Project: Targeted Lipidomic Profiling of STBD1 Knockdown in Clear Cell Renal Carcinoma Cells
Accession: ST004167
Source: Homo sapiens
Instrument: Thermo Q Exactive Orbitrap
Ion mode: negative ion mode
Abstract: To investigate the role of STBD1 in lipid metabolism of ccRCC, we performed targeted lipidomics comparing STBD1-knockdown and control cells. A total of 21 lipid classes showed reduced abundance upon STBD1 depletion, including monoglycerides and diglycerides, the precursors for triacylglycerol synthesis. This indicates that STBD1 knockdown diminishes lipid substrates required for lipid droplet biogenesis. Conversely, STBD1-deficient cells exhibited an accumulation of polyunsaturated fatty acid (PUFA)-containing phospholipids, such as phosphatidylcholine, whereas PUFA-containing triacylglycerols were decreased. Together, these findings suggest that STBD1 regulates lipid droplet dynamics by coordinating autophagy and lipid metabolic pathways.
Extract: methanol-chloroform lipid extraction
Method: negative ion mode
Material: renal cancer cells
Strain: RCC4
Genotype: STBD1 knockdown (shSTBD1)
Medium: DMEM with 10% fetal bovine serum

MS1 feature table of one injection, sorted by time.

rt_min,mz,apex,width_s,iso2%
7.08,562.3664,3.6e4,7,-
7.08,576.8642,2.0e4,54,-
7.08,499.3645,1.9e4,45,-
7.08,566.9018,1.5e4,26,-
7.08,289.8856,1.5e4,29,-
7.08,285.1710,1.4e4,13,-
7.08,317.8306,1.4e4,41,-
7.11,925.5062,1.2e5,6,-
7.11,993.4938,6.8e4,6,-
7.11,848.5451,6.4e4,21,-
7.11,1061.4818,3.8e4,11,-
7.11,279.8567,2.2e4,47,-
7.11,207.1387,1.6e4,37,-
7.13,901.5071,7.5e4,15,-
7.13,969.4962,3.4e4,13,-
7.13,706.4665,2.6e4,6,-
7.13,309.2074,1.7e4,39,-
7.13,493.2422,1.3e4,54,-
7.13,598.8544,1.3e4,26,-
7.16,832.5137,8.0e4,15,-
7.16,758.5408,2.4e4,12,-
7.19,816.5012,9.5e4,18,24
7.19,884.4908,4.9e4,18,-
7.19,918.5476,4.3e4,6,-
7.19,836.5389,3.4e4,10,-
7.19,952.4759,2.8e4,15,-
7.19,839.5050,2.3e4,26,-
7.19,297.2073,1.8e4,29,-
7.19,283.2281,1.3e4,29,-
7.22,1087.4958,1.4e5,10,19
7.22,941.4927,8.6e4,10,54
7.22,1009.4801,7.0e4,8,44
7.22,1131.1280,5.8e4,8,-
7.22,1223.4711,5.3e4,10,-
7.22,1077.4649,4.6e4,10,64
7.22,1291.4563,4.0e4,6,-
7.22,1054.6531,4.0e4,6,-
7.22,657.4977,3.9e4,8,-
7.22,1013.4907,3.4e4,10,-
7.22,968.5097,3.0e4,8,-
7.22,1145.4549,2.7e4,8,-
7.22,1003.4901,2.6e4,8,-
7.22,1103.4701,2.5e4,8,-
7.22,1051.4456,2.3e4,15,-
7.22,1119.4330,2.1e4,8,-
7.22,866.5190,2.0e4,20,-
7.22,229.1078,1.7e4,26,-
7.22,474.3096,1.4e4,20,-
7.22,214.1445,1.3e4,28,-
7.22,202.9392,1.2e4,15,-
7.24,798.5315,1.3e5,13,-
7.24,1155.4832,1.0e5,10,-
7.24,797.5344,8.1e4,28,-
7.24,693.4711,5.4e4,6,-
7.24,552.4637,5.2e4,7,-
7.24,732.4822,5.0e4,18,-
7.24,542.4347,4.2e4,7,-
7.24,1165.7212,4.1e4,8,-
7.24,1081.4778,4.0e4,8,-
7.24,1213.4424,3.0e4,6,-
7.24,1037.4827,2.9e4,15,-
7.24,229.9203,2.9e4,16,-
7.24,1129.6728,2.6e4,10,-
7.24,738.4827,2.0e4,13,-
7.24,306.9377,1.9e4,52,-
7.24,874.4597,1.8e4,10,-
7.24,471.3330,1.6e4,69,-
7.24,754.4633,1.6e4,15,-
7.24,335.8911,1.6e4,67,-
7.24,501.8623,1.5e4,26,-
7.24,1105.4681,1.4e4,13,-
7.24,281.2122,1.3e4,39,-
7.24,314.2424,1.3e4,23,-
7.27,784.5193,7.9e4,8,-
7.27,759.5194,7.6e4,8,-
7.27,733.5235,7.1e4,5,-
7.27,977.5365,6.3e4,10,-
7.27,670.5265,3.4e4,5,-
7.27,341.2701,2.2e4,13,-
7.27,953.4816,1.4e4,20,-
7.27,792.8601,1.4e4,20,-
7.27,216.8792,1.4e4,18,-
7.27,269.1395,1.4e4,15,-
7.30,880.6004,3.0e4,7,-
7.30,315.8335,2.3e4,67,-
7.30,507.8761,2.1e4,52,-
7.30,443.8656,2.0e4,73,-
7.30,257.1395,1.6e4,31,-
7.30,370.8865,1.2e4,18,-
7.30,345.1921,1.2e4,26,-
7.32,760.4912,4.7e4,11,-
7.32,789.5376,4.3e4,10,-
7.32,874.5607,4.2e4,18,-
7.32,875.4189,2.4e4,7,-
7.32,444.8913,1.8e4,31,-
7.32,340.9404,1.4e4,16,-
7.32,359.2078,1.4e4,29,-
7.35,719.4872,6.6e4,10,-
7.35,1119.7136,4.4e4,7,-
7.35,718.8555,2.3e4,33,-
